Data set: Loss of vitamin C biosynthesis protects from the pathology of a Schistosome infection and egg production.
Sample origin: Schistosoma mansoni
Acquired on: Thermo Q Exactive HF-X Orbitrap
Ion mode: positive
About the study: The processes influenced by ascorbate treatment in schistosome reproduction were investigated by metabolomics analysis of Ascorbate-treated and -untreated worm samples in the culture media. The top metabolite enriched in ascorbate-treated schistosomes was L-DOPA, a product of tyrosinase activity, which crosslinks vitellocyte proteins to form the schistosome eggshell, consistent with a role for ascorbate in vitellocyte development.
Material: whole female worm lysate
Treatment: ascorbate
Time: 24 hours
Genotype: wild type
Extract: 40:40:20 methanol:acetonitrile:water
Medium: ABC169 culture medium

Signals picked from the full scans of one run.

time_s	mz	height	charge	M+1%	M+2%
628	214.098	1.3e5	-	-	-
628	72.081	5.2e4	-	-	-
628	273.905	3.6e4	-	-	-
629	142.938	7.3e5	-	-	-
629	262.887	4.8e5	-	-	-
629	278.861	4.6e5	-	-	-
629	398.810	1.9e5	-	-	-
629	245.076	1.7e5	-	-	-
629	257.932	1.3e5	-	-	-
629	285.068	9.9e4	-	-	-
629	347.333	6.3e4	-	-	-
630	263.087	6.6e5	1	11	-
630	144.982	5.3e5	-	-	-
630	606.082	5.1e5	1	18	-
630	158.912	4.6e5	-	-	-
630	313.142	2.3e5	-	-	-
630	382.836	1.5e5	-	-	-
630	183.965	1.5e5	-	-	-
630	628.064	1.3e5	-	-	-
630	414.784	9.6e4	-	-	-
630	382.043	7.2e4	-	-	-
632	746.951	8.5e4	-	-	-
632	87.044	5.7e4	-	-	-
632	158.153	4.8e4	-	-	-
633	164.920	1.5e5	-	-	-
633	170.128	1.3e5	-	-	-
633	819.244	1.3e5	-	-	-
633	109.101	6.4e4	-	-	-
634	315.079	4.3e5	-	-	-
634	212.089	1.9e5	-	-	-
634	180.894	1.4e5	-	-	-
634	271.053	1.1e5	-	-	-
634	909.935	9.8e4	-	-	-
634	196.868	7.9e4	-	-	-
635	74.096	1.6e6	-	-	-
635	249.071	3.0e5	-	-	-
635	819.144	2.4e5	-	-	-
635	819.045	2.0e5	-	-	-
635	744.677	1.6e5	-	-	-
635	128.082	8.4e4	-	-	-
635	204.147	7.0e4	-	-	-
635	744.494	6.4e4	-	-	-
635	81.070	6.0e4	-	-	-
636	156.040	1.1e5	-	-	-
636	105.074	6.0e4	-	-	-
636	331.044	4.5e4	-	-	-
637	819.346	1.1e5	-	-	-
637	265.111	1.0e5	-	-	-
637	160.901	9.1e4	-	-	-
637	72.044	6.8e4	-	-	-
637	216.123	5.0e4	-	-	-
639	128.953	1.9e5	-	-	-
639	228.195	1.3e5	-	-	-
639	193.002	8.2e4	-	-	-
639	403.178	6.0e4	-	-	-
640	744.586	1.3e5	-	-	-
640	744.861	1.2e5	-	-	-
640	198.000	8.1e4	-	-	-
641	590.424	8.4e4	-	-	-
641	571.237	7.9e4	-	-	-
641	82.052	7.8e4	-	-	-
641	821.244	7.5e4	-	-	-
641	333.168	6.9e4	-	-	-
641	142.948	6.4e4	-	-	-
641	269.106	6.2e4	-	-	-
642	167.081	8.3e4	-	-	-
642	104.992	7.6e4	-	-	-
642	162.034	6.6e4	-	-	-
642	189.073	5.8e4	-	-	-
643	124.087	3.2e5	-	-	-
643	277.031	2.7e5	-	-	-
643	299.013	2.2e5	-	-	-
643	195.112	2.1e5	-	-	-
643	546.398	1.3e5	-	-	-
643	414.320	1.2e5	-	-	-
643	320.995	1.1e5	-	-	-
643	189.134	9.3e4	-	-	-
643	143.081	8.7e4	-	-	-
643	89.079	8.2e4	-	-	-
643	140.010	7.6e4	-	-	-
643	240.011	7.0e4	-	-	-
643	145.133	6.9e4	-	-	-
643	185.092	6.5e4	-	-	-
643	94.929	6.1e4	-	-	-
643	388.127	5.2e4	-	-	-
644	147.076	1.1e6	-	-	-
644	259.021	1.1e6	1	6	-
644	258.109	8.8e5	-	-	-
644	132.076	5.7e5	-	-	-
644	466.012	5.7e5	1	16	-
644	239.105	2.4e5	-	-	-
644	481.985	1.9e5	-	-	-
644	458.346	1.7e5	-	-	-
644	487.994	1.7e5	-	-	-
644	270.147	1.6e5	-	-	-
644	230.139	1.4e5	-	-	-
644	294.057	1.2e5	-	-	-
644	156.040	1.1e5	-	-	-
644	178.122	1.1e5	-	-	-
644	354.284	9.1e4	-	-	-
644	279.092	8.6e4	-	-	-
644	121.065	8.4e4	-	-	-
644	180.086	6.8e4	-	-	-
644	122.106	4.6e4	-	-	-
645	152.056	3.3e5	-	-	-
645	98.984	2.8e5	-	-	-
645	503.967	1.4e5	-	-	-
645	923.209	1.4e5	-	-	-
645	507.025	9.1e4	-	-	-
645	117.102	8.9e4	-	-	-
645	214.099	7.3e4	-	-	-
645	212.164	6.4e4	-	-	-
645	170.095	4.7e4	-	-	-
647	88.021	9.2e4	-	-	-
647	150.112	7.1e4	-	-	-
647	745.222	5.8e4	-	-	-
648	654.058	1.5e5	-	-	-
649	225.411	1.3e5	-	-	-
649	114.073	1.0e5	-	-	-
649	113.090	7.8e4	-	-	-
650	84.081	2.6e5	-	-	-
650	293.097	8.8e4	-	-	-
650	264.011	6.1e4	-	-	-
651	547.970	2.9e5	1	29	-
651	255.158	1.1e5	-	-	-
651	172.116	9.0e4	-	-	-
651	509.005	7.0e4	-	-	-
652	502.000	4.6e5	-	-	-
652	506.943	2.8e5	-	-	-
652	130.086	2.5e5	-	-	-
652	528.938	9.4e4	-	-	-
652	271.181	8.7e4	-	-	-
652	97.028	8.3e4	-	-	-
652	465.144	6.9e4	-	-	-
652	313.174	6.6e4	-	-	-
652	193.001	6.5e4	-	-	-
654	484.974	1.5e6	1	10	-
654	821.078	1.3e5	-	-	-
654	183.061	1.1e5	-	-	-
654	166.051	9.7e4	-	-	-
654	818.168	9.1e4	-	-	-
654	222.054	8.0e4	-	-	-
654	128.081	7.1e4	-	-	-
654	403.180	6.5e4	-	-	-
654	909.933	5.2e4	-	-	-
655	506.956	2.5e5	-	-	-
655	167.048	1.3e5	-	-	-
655	252.143	1.0e5	-	-	-
655	405.198	8.8e4	-	-	-
655	869.261	8.5e4	-	-	-
655	528.925	8.1e4	-	-	-
655	87.044	6.9e4	-	-	-
655	213.094	5.3e4	-	-	-
656	215.016	5.9e5	-	-	-
656	199.038	8.9e4	-	-	-
657	252.971	3.8e5	-	-	-
657	316.050	2.7e5	-	-	-
657	226.179	2.0e5	-	-	-
657	212.089	1.4e5	-	-	-
657	206.077	1.0e5	-	-	-
657	118.065	8.6e4	-	-	-
657	193.133	8.4e4	-	-	-
657	429.011	8.3e4	-	-	-
657	207.017	8.3e4	-	-	-
657	527.941	7.8e4	-	-	-
657	289.979	7.8e4	-	-	-
658	165.050	9.2e5	-	-	-
658	234.076	7.3e5	-	-	-
658	236.998	5.1e5	-	-	-
658	256.029	1.5e5	-	-	-
658	230.989	1.5e5	-	-	-
658	714.556	1.2e5	-	-	-
658	297.006	1.2e5	-	-	-
658	407.029	1.1e5	-	-	-
658	182.081	8.7e4	-	-	-
658	204.995	8.6e4	-	-	-
658	122.106	5.0e4	-	-	-
659	483.990	9.7e5	1	9	-
659	297.056	2.5e5	-	-	-
659	275.024	2.1e5	-	-	-
659	505.959	2.1e5	-	-	-
659	868.973	1.4e5	-	-	-
659	100.112	1.3e5	-	-	-
659	116.072	1.1e5	-	-	-
659	274.953	1.1e5	-	-	-
659	744.587	1.1e5	-	-	-
659	714.808	9.7e4	-	-	-
659	820.685	9.3e4	-	-	-
659	212.152	8.4e4	-	-	-
659	116.047	8.2e4	-	-	-
659	268.945	7.7e4	-	-	-
659	857.365	7.7e4	-	-	-
659	144.023	7.4e4	-	-	-
659	391.283	6.9e4	-	-	-
660	243.026	3.4e5	-	-	-
660	331.006	1.4e5	-	-	-
660	505.972	1.2e5	-	-	-
660	172.152	1.2e5	-	-	-
660	451.005	1.0e5	-	-	-
660	857.565	8.3e4	-	-	-
660	779.335	6.8e4	-	-	-
662	923.400	1.2e5	-	-	-
662	258.979	1.2e5	-	-	-
663	115.086	1.4e6	-	-	-
663	70.065	8.8e5	-	-	-
663	156.073	1.7e5	-	-	-
663	779.788	1.4e5	-	-	-
663	869.195	7.2e4	-	-	-
664	857.470	1.2e5	-	-	-
664	109.028	1.0e5	-	-	-
665	298.186	1.5e5	-	-	-
665	116.073	8.5e4	-	-	-
665	431.084	8.2e4	-	-	-
665	138.055	7.9e4	-	-	-
665	137.065	7.7e4	-	-	-
665	313.175	6.5e4	-	-	-
665	189.073	5.8e4	-	-	-
665	94.065	5.7e4	-	-	-
666	118.085	4.0e5	-	-	-
666	70.066	2.0e5	-	-	-
666	779.605	1.9e5	-	-	-
666	746.096	1.9e5	-	-	-
666	133.068	6.0e4	-	-	-
667	857.366	1.5e5	-	-	-
667	239.148	7.8e4	-	-	-
667	714.731	7.3e4	-	-	-
667	121.064	6.5e4	-	-	-
667	187.037	5.6e4	-	-	-
668	170.092	3.1e5	-	-	-
668	869.267	2.3e5	-	-	-
668	225.015	1.8e5	-	-	-
668	857.165	1.7e5	-	-	-
668	369.249	1.3e5	-	-	-
668	224.127	1.2e5	-	-	-
668	172.116	1.1e5	-	-	-
668	373.097	9.7e4	-	-	-
668	111.044	8.8e4	-	-	-
668	213.123	7.6e4	-	-	-
668	225.042	7.4e4	-	-	-
670	127.039	2.0e5	-	-	-
670	169.133	1.9e5	-	-	-
670	714.640	1.8e5	-	-	-
670	714.473	1.1e5	-	-	-
670	869.144	1.0e5	-	-	-
670	406.948	1.0e5	-	-	-
670	777.711	9.3e4	-	-	-
670	281.967	6.4e4	-	-	-
671	127.050	9.9e4	-	-	-
671	779.792	7.9e4	-	-	-
671	375.936	7.6e4	-	-	-
671	207.005	6.1e4	-	-	-
672	384.966	2.5e5	-	-	-
672	362.984	1.9e5	-	-	-
672	118.089	1.5e5	-	-	-
672	482.932	5.7e4	-	-	-
672	300.470	5.1e4	-	-	-
673	341.002	3.6e5	-	-	-
673	156.080	1.8e5	-	-	-
673	779.426	1.5e5	-	-	-
673	477.181	1.4e5	-	-	-
673	400.940	1.4e5	-	-	-
673	460.948	7.6e4	-	-	-
674	692.067	8.5e4	-	-	-
674	150.058	6.9e4	-	-	-
674	154.044	6.5e4	-	-	-
675	857.572	1.1e5	-	-	-
675	714.721	9.9e4	-	-	-
675	95.085	6.2e4	-	-	-
675	194.081	4.9e4	-	-	-
677	322.992	7.3e5	-	-	-
677	422.921	9.4e4	-	-	-
677	952.405	6.4e4	-	-	-
678	130.159	1.2e5	-	-	-
678	370.294	9.8e4	-	-	-
678	193.133	6.5e4	-	-	-
678	190.107	5.7e4	-	-	-
679	403.178	6.2e4	-	-	-
680	113.090	6.7e4	-	-	-
680	202.180	6.6e4	-	-	-
680	159.076	5.3e4	-	-	-
681	331.044	7.7e4	-	-	-
681	87.092	6.6e4	-	-	-
681	138.055	6.2e4	-	-	-
681	749.823	6.0e4	-	-	-
682	714.472	1.1e5	-	-	-
682	148.096	6.8e4	-	-	-
683	487.212	1.6e6	-	-	-
683	590.424	8.7e4	-	-	-
683	529.971	5.3e4	-	-	-
685	509.193	2.0e5	-	-	-
685	779.518	1.6e5	-	-	-
685	360.218	1.1e5	-	-	-
685	194.081	6.9e4	-	-	-
685	167.081	5.6e4	-	-	-
686	714.807	1.2e5	-	-	-
686	251.166	1.2e5	-	-	-
686	144.023	1.0e5	-	-	-
687	189.134	2.7e5	-	-	-
687	212.099	2.3e5	-	-	-
687	212.101	1.4e5	-	-	-
687	779.700	1.2e5	-	-	-
687	333.168	1.1e5	-	-	-
687	156.081	6.2e4	-	-	-
687	94.929	6.1e4	-	-	-
688	161.128	3.9e5	-	-	-
688	105.042	1.2e5	-	-	-
688	779.335	8.7e4	-	-	-
688	111.044	7.8e4	-	-	-
688	977.649	6.9e4	-	-	-
689	488.215	2.7e5	-	-	-
689	525.167	7.1e4	-	-	-
689	403.180	5.7e4	-	-	-
690	561.952	1.7e5	-	-	-
690	152.056	1.0e5	-	-	-
690	143.081	7.6e4	-	-	-
692	140.001	1.2e5	-	-	-
692	315.079	1.1e5	-	-	-
692	583.922	8.6e4	-	-	-
692	204.994	6.2e4	-	-	-
693	545.965	5.4e5	1	18	-
693	586.991	4.8e5	1	27	-
693	563.976	3.6e5	1	24	-
693	567.947	1.4e5	-	-	-
693	567.960	1.1e5	-	-	-
693	183.061	7.8e4	-	-	-
693	182.081	5.8e4	-	-	-
694	545.978	3.9e5	-	-	-
694	213.159	1.0e5	-	-	-
694	202.180	7.5e4	-	-	-
694	194.153	7.1e4	-	-	-
694	166.051	6.5e4	-	-	-
695	585.957	9.2e4	-	-	-
696	325.160	2.7e5	-	-	-
696	118.064	7.4e4	-	-	-
697	118.110	1.2e5	-	-	-
697	880.037	9.6e4	-	-	-
697	239.148	8.3e4	-	-	-
698	464.080	2.8e5	-	-	-
698	128.081	7.5e4	-	-	-
698	167.048	7.4e4	-	-	-
698	749.907	7.0e4	-	-	-
700	118.065	6.1e4	-	-	-
700	152.070	5.2e4	-	-	-
701	390.876	7.7e4	-	-	-
702	144.927	2.0e5	-	-	-
702	375.936	1.3e5	-	-	-
702	374.902	1.1e5	-	-	-
702	281.967	9.5e4	-	-	-
702	105.074	6.1e4	-	-	-
702	365.207	4.8e4	-	-	-
703	128.953	2.7e5	-	-	-
703	279.092	8.4e4	-	-	-
703	252.143	8.4e4	-	-	-
704	212.089	9.8e4	-	-	-
704	468.853	6.7e4	-	-	-
704	185.092	5.8e4	-	-	-
704	270.147	4.7e4	-	-	-
705	493.176	1.1e5	-	-	-
705	125.107	1.1e5	-	-	-
705	213.122	9.0e4	-	-	-
705	194.084	8.1e4	-	-	-
705	640.043	6.1e4	-	-	-
705	75.100	5.5e4	-	-	-
707	351.936	8.8e4	-	-	-
708	405.008	1.4e5	-	-	-
708	198.000	1.1e5	-	-	-
708	977.593	8.0e4	-	-	-
709	187.126	1.0e5	-	-	-
709	82.052	6.0e4	-	-	-
710	224.127	1.0e5	-	-	-
710	104.992	8.8e4	-	-	-
710	121.065	6.9e4	-	-	-
711	74.096	1.9e6	-	-	-
711	156.073	1.2e5	-	-	-
711	113.090	8.9e4	-	-	-
711	154.044	6.4e4	-	-	-
712	341.002	1.0e5	-	-	-
712	452.879	7.6e4	-	-	-
712	882.134	7.5e4	-	-	-
712	185.050	6.6e4	-	-	-
712	167.081	6.3e4	-	-	-
714	926.295	1.2e5	-	-	-
714	156.079	1.1e5	-	-	-
714	207.017	6.9e4	-	-	-
714	193.001	6.9e4	-	-	-
714	152.070	6.6e4	-	-	-
715	89.071	1.1e5	-	-	-
715	298.943	1.0e5	-	-	-
715	178.122	9.4e4	-	-	-
715	117.102	9.3e4	-	-	-
716	123.084	1.7e5	-	-	-
716	160.901	1.3e5	-	-	-
717	156.080	1.4e5	-	-	-
717	590.424	7.6e4	-	-	-
719	87.055	6.5e4	-	-	-
720	89.079	9.2e4	-	-	-
722	225.042	1.2e5	-	-	-
723	250.050	6.5e5	-	-	-
723	247.165	4.4e5	-	-	-
723	212.100	2.0e5	-	-	-
